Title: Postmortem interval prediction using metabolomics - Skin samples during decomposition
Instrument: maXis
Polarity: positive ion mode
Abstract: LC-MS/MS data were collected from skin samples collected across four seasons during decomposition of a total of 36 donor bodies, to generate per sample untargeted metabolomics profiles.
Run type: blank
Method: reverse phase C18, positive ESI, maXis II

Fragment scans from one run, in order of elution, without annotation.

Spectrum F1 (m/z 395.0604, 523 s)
m/z & RelativeIntensity \\
101.069 & 22 \\
137.131 & 23 \\
165.125 & 27 \\
205.079 & 19 \\
208.922 & 6 \\
269.224 & 22 \\
337.104 & 100 \\
338.101 & 25 \\
348.257 & 5 \\
393.276 & 9 \\

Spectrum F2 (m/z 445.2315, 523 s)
m/z & RelativeIntensity \\
207.025 & 11 \\
223.041 & 17 \\
261.045 & 13 \\
276.925 & 11 \\
315.094 & 37 \\
345.191 & 8 \\
359.037 & 10 \\
389.173 & 11 \\
391.172 & 7 \\
424.249 & 7 \\
429.100 & 9 \\
430.103 & 9 \\
443.343 & 16 \\
445.225 & 100 \\

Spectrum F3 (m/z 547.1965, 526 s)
m/z & RelativeIntensity \\
217.084 & 7 \\
233.048 & 11 \\
233.082 & 14 \\
239.132 & 10 \\
261.115 & 5 \\
312.887 & 7 \\
325.192 & 8 \\
337.057 & 15 \\
337.107 & 100 \\
338.053 & 8 \\
338.089 & 7 \\
338.128 & 6 \\
411.018 & 5 \\
466.997 & 10 \\

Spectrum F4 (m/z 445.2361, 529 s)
m/z & RelativeIntensity \\
82.943 & 34 \\
225.041 & 84 \\
234.032 & 43 \\
234.090 & 44 \\
259.014 & 85 \\
315.099 & 56 \\
337.050 & 61 \\
337.111 & 34 \\
356.058 & 50 \\
389.066 & 81 \\
389.125 & 100 \\
399.085 & 53 \\
440.176 & 31 \\
442.220 & 64 \\

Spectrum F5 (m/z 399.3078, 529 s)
m/z & RelativeIntensity \\
193.079 & 24 \\
280.150 & 20 \\
337.104 & 15 \\
338.108 & 10 \\
343.156 & 26 \\
383.676 & 22 \\
397.244 & 4 \\
397.300 & 7 \\
399.303 & 100 \\

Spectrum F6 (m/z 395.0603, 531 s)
m/z & RelativeIntensity \\
158.964 & 18 \\
159.119 & 21 \\
187.128 & 13 \\
195.124 & 15 \\
200.988 & 17 \\
234.081 & 27 \\
249.969 & 19 \\
270.057 & 26 \\
285.262 & 25 \\
337.101 & 100 \\
338.110 & 30 \\
351.260 & 13 \\
368.221 & 17 \\
372.169 & 20 \\

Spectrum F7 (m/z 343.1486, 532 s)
m/z & RelativeIntensity \\
105.027 & 8 \\
163.027 & 7 \\
163.072 & 100 \\
164.080 & 5 \\
208.885 & 3 \\
243.141 & 8 \\
285.130 & 6 \\
340.991 & 5 \\
341.057 & 13 \\
341.260 & 10 \\

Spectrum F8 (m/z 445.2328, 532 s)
m/z & RelativeIntensity \\
79.053 & 44 \\
102.096 & 51 \\
164.940 & 41 \\
180.071 & 22 \\
231.026 & 53 \\
233.068 & 94 \\
260.049 & 51 \\
334.991 & 50 \\
373.156 & 32 \\
389.040 & 26 \\
389.159 & 46 \\
425.305 & 48 \\
443.294 & 32 \\
443.338 & 100 \\

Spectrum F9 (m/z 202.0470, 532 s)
m/z & RelativeIntensity \\
160.950 & 79 \\
184.100 & 90 \\
184.132 & 100 \\

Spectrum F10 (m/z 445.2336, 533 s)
m/z & RelativeIntensity \\
197.080 & 17 \\
233.053 & 11 \\
259.009 & 23 \\
261.108 & 18 \\
284.185 & 13 \\
289.112 & 16 \\
315.098 & 16 \\
333.111 & 35 \\
389.177 & 20 \\
390.185 & 14 \\
443.337 & 28 \\
445.235 & 100 \\

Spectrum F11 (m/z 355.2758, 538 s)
m/z & RelativeIntensity \\
222.044 & 6 \\
224.034 & 3 \\
240.207 & 5 \\
248.010 & 8 \\
337.265 & 7 \\
353.176 & 5 \\
353.267 & 4 \\
355.281 & 100 \\

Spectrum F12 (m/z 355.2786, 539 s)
m/z & RelativeIntensity \\
222.055 & 9 \\
279.262 & 9 \\
295.198 & 6 \\
298.051 & 17 \\
313.044 & 11 \\
338.333 & 6 \\
353.276 & 11 \\
355.282 & 100 \\

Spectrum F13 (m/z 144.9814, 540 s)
m/z & RelativeIntensity \\
121.964 & 100 \\
122.076 & 13 \\
133.960 & 24 \\
144.978 & 95 \\

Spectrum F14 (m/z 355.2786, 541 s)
m/z & RelativeIntensity \\
162.914 & 83 \\
280.260 & 100 \\
287.235 & 81 \\
293.177 & 83 \\
313.241 & 65 \\
353.258 & 87 \\

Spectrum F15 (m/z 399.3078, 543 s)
m/z & RelativeIntensity \\
277.729 & 6 \\
339.114 & 15 \\
358.969 & 15 \\
366.878 & 9 \\
397.283 & 20 \\
399.304 & 100 \\

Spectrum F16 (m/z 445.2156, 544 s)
m/z & RelativeIntensity \\
100.115 & 31 \\
132.098 & 28 \\
142.146 & 23 \\
221.226 & 34 \\
233.079 & 40 \\
307.154 & 22 \\
333.093 & 29 \\
343.152 & 33 \\
346.176 & 34 \\
389.103 & 26 \\
389.157 & 31 \\
404.991 & 30 \\
430.349 & 19 \\
443.336 & 100 \\

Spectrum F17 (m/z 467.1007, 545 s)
m/z & RelativeIntensity \\
124.030 & 4 \\
125.094 & 4 \\
233.033 & 3 \\
282.242 & 4 \\
352.322 & 3 \\
428.369 & 4 \\
448.104 & 3 \\
449.111 & 1 \\
450.119 & 2 \\
463.489 & 1 \\
464.449 & 3 \\
465.246 & 3 \\
465.276 & 3 \\
467.097 & 100 \\

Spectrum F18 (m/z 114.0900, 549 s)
m/z & RelativeIntensity \\
113.068 & 10 \\
114.055 & 16 \\
114.090 & 100 \\
114.146 & 6 \\

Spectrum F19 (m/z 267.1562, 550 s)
m/z & RelativeIntensity \\
100.072 & 14 \\
265.146 & 10 \\
267.153 & 100 \\

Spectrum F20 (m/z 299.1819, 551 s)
m/z & RelativeIntensity \\
163.050 & 47 \\
164.960 & 22 \\
178.136 & 55 \\
200.185 & 42 \\
213.119 & 100 \\
228.227 & 52 \\
233.057 & 18 \\

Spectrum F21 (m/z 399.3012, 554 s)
m/z & RelativeIntensity \\
82.945 & 67 \\
105.084 & 26 \\
181.981 & 81 \\
247.245 & 47 \\
286.038 & 76 \\
299.165 & 88 \\
337.050 & 79 \\
337.079 & 85 \\
337.117 & 100 \\

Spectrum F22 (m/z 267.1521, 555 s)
m/z & RelativeIntensity \\
249.332 & 5 \\
267.150 & 100 \\

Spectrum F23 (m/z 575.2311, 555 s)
m/z & RelativeIntensity \\
234.178 & 21 \\
261.100 & 42 \\
263.088 & 15 \\
263.113 & 12 \\
333.126 & 18 \\
337.104 & 100 \\
339.310 & 14 \\
365.050 & 13 \\
365.091 & 27 \\
365.133 & 64 \\
366.140 & 34 \\
386.890 & 14 \\
572.550 & 17 \\
573.007 & 12 \\

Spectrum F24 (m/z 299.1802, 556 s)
m/z & RelativeIntensity \\
183.106 & 38 \\
189.086 & 100 \\
190.912 & 77 \\
191.005 & 25 \\
225.012 & 85 \\
252.038 & 80 \\
252.211 & 77 \\
253.180 & 83 \\
279.165 & 93 \\

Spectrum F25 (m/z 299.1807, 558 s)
m/z & RelativeIntensity \\
158.042 & 100 \\
209.113 & 55 \\
261.226 & 84 \\
283.189 & 78 \\
284.167 & 100 \\
297.244 & 24 \\

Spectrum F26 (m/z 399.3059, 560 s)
m/z & RelativeIntensity \\
233.057 & 9 \\
337.099 & 43 \\
381.274 & 7 \\
399.302 & 100 \\

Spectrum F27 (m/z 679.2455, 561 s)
m/z & RelativeIntensity \\
337.101 & 55 \\
338.102 & 9 \\
339.087 & 1 \\
365.020 & 1 \\
365.132 & 100 \\
366.135 & 21 \\
367.129 & 2 \\
368.158 & 1 \\

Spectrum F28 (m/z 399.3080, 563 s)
m/z & RelativeIntensity \\
144.630 & 12 \\
337.091 & 31 \\
399.309 & 100 \\

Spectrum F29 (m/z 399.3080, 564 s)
m/z & RelativeIntensity \\
92.879 & 7 \\
187.016 & 14 \\
225.156 & 15 \\
245.996 & 10 \\
257.173 & 13 \\
261.131 & 9 \\
270.063 & 10 \\
337.069 & 5 \\
337.106 & 20 \\
338.109 & 15 \\
359.999 & 8 \\
397.230 & 16 \\
399.306 & 100 \\

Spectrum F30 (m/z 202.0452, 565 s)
m/z & RelativeIntensity \\
177.973 & 16 \\
202.044 & 100 \\

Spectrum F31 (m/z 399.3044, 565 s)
m/z & RelativeIntensity \\
117.054 & 11 \\
163.073 & 29 \\
199.066 & 28 \\
215.084 & 26 \\
231.083 & 12 \\
266.901 & 18 \\
337.109 & 16 \\
338.106 & 10 \\
340.096 & 8 \\
345.140 & 8 \\
381.282 & 26 \\
397.336 & 14 \\
397.401 & 17 \\
399.305 & 100 \\

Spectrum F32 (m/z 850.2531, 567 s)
m/z & RelativeIntensity \\
299.056 & 28 \\
355.059 & 53 \\
357.063 & 16 \\
359.021 & 27 \\
371.100 & 100 \\
372.101 & 33 \\
373.069 & 19 \\
373.098 & 24 \\
374.093 & 17 \\
429.082 & 29 \\
445.083 & 35 \\
445.119 & 54 \\
447.118 & 16 \\
808.004 & 23 \\

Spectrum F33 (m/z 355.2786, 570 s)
m/z & RelativeIntensity \\
105.035 & 11 \\
163.060 & 2 \\
205.085 & 7 \\
212.200 & 6 \\
301.146 & 8 \\
310.171 & 5 \\
334.977 & 4 \\
351.742 & 2 \\
353.165 & 6 \\
353.216 & 2 \\
355.282 & 100 \\

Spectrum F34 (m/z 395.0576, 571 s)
m/z & RelativeIntensity \\
185.012 & 18 \\
201.156 & 18 \\
225.929 & 13 \\
304.234 & 15 \\
337.018 & 17 \\
337.074 & 45 \\
337.104 & 100 \\
338.060 & 12 \\
338.107 & 47 \\
338.181 & 20 \\
359.177 & 11 \\
377.311 & 37 \\

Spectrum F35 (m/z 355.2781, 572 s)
m/z & RelativeIntensity \\
163.023 & 5 \\
217.088 & 10 \\
222.060 & 7 \\
233.060 & 10 \\
253.136 & 4 \\
353.261 & 7 \\
355.280 & 100 \\

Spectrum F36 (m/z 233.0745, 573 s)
m/z & RelativeIntensity \\
231.137 & 6 \\
233.075 & 100 \\

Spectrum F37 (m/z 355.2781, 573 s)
m/z & RelativeIntensity \\
284.834 & 6 \\
353.157 & 10 \\
355.280 & 100 \\

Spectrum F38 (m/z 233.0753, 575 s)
m/z & RelativeIntensity \\
232.398 & 5 \\
233.005 & 7 \\
233.052 & 21 \\
233.077 & 100 \\

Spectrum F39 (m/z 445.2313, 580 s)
m/z & RelativeIntensity \\
132.101 & 87 \\
179.071 & 63 \\
180.056 & 79 \\
242.032 & 55 \\
259.007 & 45 \\
333.070 & 55 \\
333.132 & 42 \\
337.099 & 66 \\
344.176 & 53 \\
371.151 & 56 \\
389.152 & 97 \\
389.172 & 74 \\
443.269 & 100 \\
443.361 & 74 \\

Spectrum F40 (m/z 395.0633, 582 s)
m/z & RelativeIntensity \\
231.200 & 7 \\
337.020 & 23 \\
337.106 & 100 \\
337.233 & 11 \\
338.095 & 20 \\
349.186 & 8 \\
393.307 & 5 \\

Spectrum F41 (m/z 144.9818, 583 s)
m/z & RelativeIntensity \\
118.049 & 19 \\
121.943 & 59 \\
121.965 & 98 \\
144.979 & 100 \\

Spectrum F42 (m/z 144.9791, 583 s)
m/z & RelativeIntensity \\
120.130 & 16 \\
121.968 & 44 \\
144.983 & 100 \\

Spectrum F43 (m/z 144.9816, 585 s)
m/z & RelativeIntensity \\
103.954 & 5 \\
121.940 & 2 \\
121.964 & 58 \\
122.988 & 8 \\
131.941 & 3 \\
144.981 & 100 \\

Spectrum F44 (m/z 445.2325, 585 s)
m/z & RelativeIntensity \\
132.104 & 25 \\
179.077 & 84 \\
258.154 & 30 \\
259.041 & 54 \\
267.138 & 25 \\
315.093 & 68 \\
334.120 & 25 \\
337.103 & 20 \\
355.184 & 24 \\
389.192 & 22 \\
390.159 & 24 \\
390.192 & 26 \\
443.286 & 29 \\
443.337 & 100 \\

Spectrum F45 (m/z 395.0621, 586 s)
m/z & RelativeIntensity \\
134.100 & 14 \\
185.000 & 21 \\
261.101 & 9 \\
325.205 & 12 \\
337.096 & 100 \\
338.063 & 20 \\
338.099 & 16 \\
339.090 & 10 \\
340.074 & 10 \\
367.203 & 17 \\
378.109 & 10 \\
378.265 & 4 \\
393.221 & 35 \\

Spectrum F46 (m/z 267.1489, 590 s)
m/z & RelativeIntensity \\
231.119 & 3 \\
247.895 & 6 \\
248.162 & 10 \\
249.145 & 14 \\
251.205 & 10 \\
267.152 & 100 \\

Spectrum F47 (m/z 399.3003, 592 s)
m/z & RelativeIntensity \\
133.109 & 5 \\
147.940 & 9 \\
195.119 & 12 \\
261.106 & 11 \\
316.282 & 5 \\
325.159 & 3 \\
337.104 & 6 \\
338.108 & 22 \\
341.145 & 12 \\
399.299 & 100 \\

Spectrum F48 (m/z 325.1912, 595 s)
m/z & RelativeIntensity \\
90.974 & 21 \\
158.965 & 28 \\
261.887 & 24 \\
269.094 & 25 \\
296.130 & 27 \\
309.207 & 7 \\
323.112 & 5 \\
325.194 & 100 \\

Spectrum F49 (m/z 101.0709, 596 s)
m/z & RelativeIntensity \\
77.611 & 4 \\
101.069 & 100 \\

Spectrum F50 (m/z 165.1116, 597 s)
m/z & RelativeIntensity \\
84.947 & 46 \\
84.963 & 97 \\
115.966 & 68 \\
122.965 & 100 \\
125.975 & 62 \\
125.986 & 68 \\
135.955 & 80 \\
140.972 & 68 \\
142.934 & 75 \\
142.954 & 72 \\
143.997 & 72 \\
148.059 & 82 \\

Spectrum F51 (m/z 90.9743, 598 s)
m/z & RelativeIntensity \\
88.003 & 100 \\

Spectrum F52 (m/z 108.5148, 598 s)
m/z & RelativeIntensity \\
85.999 & 48 \\
87.000 & 100 \\
100.079 & 10 \\

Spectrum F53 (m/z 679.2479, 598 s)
m/z & RelativeIntensity \\
242.924 & 5 \\
252.942 & 4 \\
291.931 & 4 \\
337.103 & 68 \\
338.099 & 15 \\
350.926 & 5 \\
365.064 & 5 \\
365.135 & 100 \\
366.131 & 29 \\
367.092 & 4 \\
367.144 & 11 \\
445.139 & 5 \\
489.819 & 4 \\
507.794 & 4 \\

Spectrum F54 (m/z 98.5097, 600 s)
m/z & RelativeIntensity \\
87.000 & 100 \\
87.992 & 15 \\
90.944 & 29 \\

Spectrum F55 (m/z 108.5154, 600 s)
m/z & RelativeIntensity \\
81.936 & 21 \\
86.004 & 9 \\
87.005 & 100 \\
90.946 & 95 \\
98.016 & 34 \\
99.945 & 19 \\
105.005 & 19 \\
106.964 & 26 \\
